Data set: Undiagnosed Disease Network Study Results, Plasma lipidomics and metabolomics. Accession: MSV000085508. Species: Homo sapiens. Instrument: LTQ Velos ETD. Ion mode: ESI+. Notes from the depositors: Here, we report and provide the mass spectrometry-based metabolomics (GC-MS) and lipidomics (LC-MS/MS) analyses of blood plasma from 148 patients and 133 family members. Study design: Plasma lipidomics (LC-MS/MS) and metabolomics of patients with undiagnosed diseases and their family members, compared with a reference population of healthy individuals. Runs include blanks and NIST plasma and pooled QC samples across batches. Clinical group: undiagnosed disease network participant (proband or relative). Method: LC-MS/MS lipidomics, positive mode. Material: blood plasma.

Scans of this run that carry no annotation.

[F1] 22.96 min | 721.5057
703.5662:100 | 661.5416:51 | 702.7861:43 | 704.4743:35 |
694.6511:32 | 686.7347:24 | 663.4387:21 | 685.6193:20 |
597.4617:20 | 595.4407:17

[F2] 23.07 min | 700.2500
221.0843:100 | 225.0428:69 | 149.0448:61 | 281.0510:32 |
239.0949:29 | 223.0808:28 | 222.0849:24 | 207.0324:21 |
299.0612:21 | 227.0387:20

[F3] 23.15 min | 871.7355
184.0732:100 | 688.5342:22 | 268.1306:18 | 104.1068:14 |
185.0775:11 | 184.2328:9 | 250.1189:8 | 92.8703:7 |
439.3684:6 | 737.0294:6

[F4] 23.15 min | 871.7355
813.6315:100 | 688.5822:97 | 853.7971:82 | 812.6164:81 |
268.1723:64 | 689.6364:43 | 852.7652:38 | 787.6050:36 |
837.9540:21 | 811.8856:20

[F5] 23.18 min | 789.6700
183.9616:100 | 184.9495:21 | 771.5455:14 | 770.5764:11 |
185.9698:6

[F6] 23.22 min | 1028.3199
237.0794:100 | 238.0800:23 | 239.0763:18 | 223.0638:7 |
311.0986:6 | 163.0609:5 | 207.0690:3

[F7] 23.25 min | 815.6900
184.0018:100 | 797.6603:30 | 185.0024:27 | 186.1129:9

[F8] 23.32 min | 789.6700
184.0428:100 | 185.0611:25 | 771.6598:20 | 186.0613:8 |
770.6348:5

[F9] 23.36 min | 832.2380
355.0704:100 | 281.0515:47 | 221.0846:46 | 299.0621:34 |
149.0450:31 | 341.0181:26 | 415.0373:24 | 285.0100:20 |
359.0288:19 | 225.0431:17

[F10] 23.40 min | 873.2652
813.5504:100 | 814.5568:55 | 812.7236:36 | 854.6720:32 |
855.8033:26 | 710.4833:21 | 843.3823:20 | 689.4725:13 |
864.2028:12 | 512.3564:9

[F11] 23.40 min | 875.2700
815.5059:100 | 692.5470:59 | 816.5111:58 | 835.5206:38 |
856.5994:10 | 836.5697:10 | 639.4360:9 | 691.3506:7 |
858.3429:5 | 832.6433:4

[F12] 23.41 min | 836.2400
652.6006:100 | 776.5936:40 | 653.6044:20 | 146.9818:11 |
777.5965:9 | 357.0685:2 | 612.6078:2

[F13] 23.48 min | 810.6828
184.0732:100 | 628.5934:42 | 752.5878:22 | 627.5872:20 |
146.9818:12 | 810.6714:11 | 751.5764:6 | 185.0765:6 |
264.2684:6 | 626.5861:4

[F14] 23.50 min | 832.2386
355.0702:100 | 221.0845:48 | 281.0514:46 | 149.0450:33 |
299.0619:32 | 341.0180:26 | 415.0369:24 | 359.0289:19 |
285.0100:18 | 225.0433:16

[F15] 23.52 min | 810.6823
627.5885:100 | 184.0733:71 | 751.5818:52 | 626.5846:48 |
146.9819:23 | 750.5771:20 | 810.6782:11 | 198.0891:7 |
264.2692:5 | 605.5526:3

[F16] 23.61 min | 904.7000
183.9747:100 | 185.0482:20 | 845.6040:16 | 844.5576:12 |
185.9854:10 | 887.6302:8 | 886.6132:8 | 885.6347:6 |
594.5250:6 | 593.4531:6

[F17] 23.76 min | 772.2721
221.0844:100 | 225.0430:53 | 149.0449:43 | 281.0512:39 |
239.0951:30 | 299.0617:25 | 295.1032:24 | 207.0324:19 |
147.0656:13 | 355.0703:10

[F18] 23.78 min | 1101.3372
237.0795:100 | 238.0801:21 | 239.0761:14 | 223.0641:8 |
311.0983:6 | 163.0606:5 | 207.0685:5 | 225.0443:3 |
281.0511:2 | 149.0451:2

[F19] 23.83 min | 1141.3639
1125.0640:100 | 1124.0464:70 | 1050.0504:36 | 1105.9684:33 |
1126.0691:32 | 824.5365:27 | 985.5770:27 | 996.7368:27 |
498.4208:24 | 1082.8689:24

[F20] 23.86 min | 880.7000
184.0234:100 | 185.0410:24 | 186.0424:9 | 593.5560:5 |
820.7472:4 | 837.6631:3 | 820.1095:2 | 862.6806:2

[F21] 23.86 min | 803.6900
184.0309:100 | 185.0526:23 | 785.6727:18 | 784.7375:9 |
186.0649:6

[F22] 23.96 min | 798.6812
184.0730:100 | 747.5124:24 | 780.7449:18 | 185.0779:16

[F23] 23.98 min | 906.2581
355.0701:100 | 341.0178:85 | 221.0845:71 | 359.0287:57 |
281.0512:54 | 149.0449:47 | 299.0617:37 | 225.0431:37 |
429.0883:31 | 285.0099:29

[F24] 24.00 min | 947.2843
929.8374:100 | 928.7269:81 | 861.7318:77 | 574.4682:76 |
911.7092:75 | 889.7823:48 | 862.5708:43 | 930.6888:42 |
580.2629:38 | 757.5036:33

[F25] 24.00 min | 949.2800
931.6310:100 | 910.8461:74 | 864.6697:55 | 577.4276:39 |
415.3115:35 | 930.4763:33 | 889.0509:33 | 513.3872:33 |
927.3889:31 | 520.1656:31

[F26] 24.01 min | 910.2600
357.0682:100 | 221.0844:100 | 343.0155:96 | 149.0449:82 |
355.0699:68 | 225.0427:67 | 281.0514:66 | 361.0255:66 |
342.0180:59 | 341.0174:59

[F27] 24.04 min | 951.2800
866.7230:100 | 932.8717:58 | 933.7178:50 | 892.7582:48 |
865.7750:47 | 891.7122:38 | 893.6948:36 | 900.6917:33 |
916.0463:31 | 911.7791:23

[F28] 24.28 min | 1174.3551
237.0795:100 | 238.0785:19 | 223.0641:11 | 317.0446:8 |
213.1765:8 | 944.9119:7 | 465.5280:7 | 268.2178:7 |
831.3976:7 | 780.6243:7

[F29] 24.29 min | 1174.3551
237.0795:100 | 654.6067:13 | 656.6262:13 | 223.0637:12 |
780.6177:12 | 778.5975:12 | 655.6188:9 | 163.0609:8 |
779.6094:7 | 225.0386:6

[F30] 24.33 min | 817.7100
183.9838:100 | 799.5778:35 | 184.9949:29 | 186.0090:11
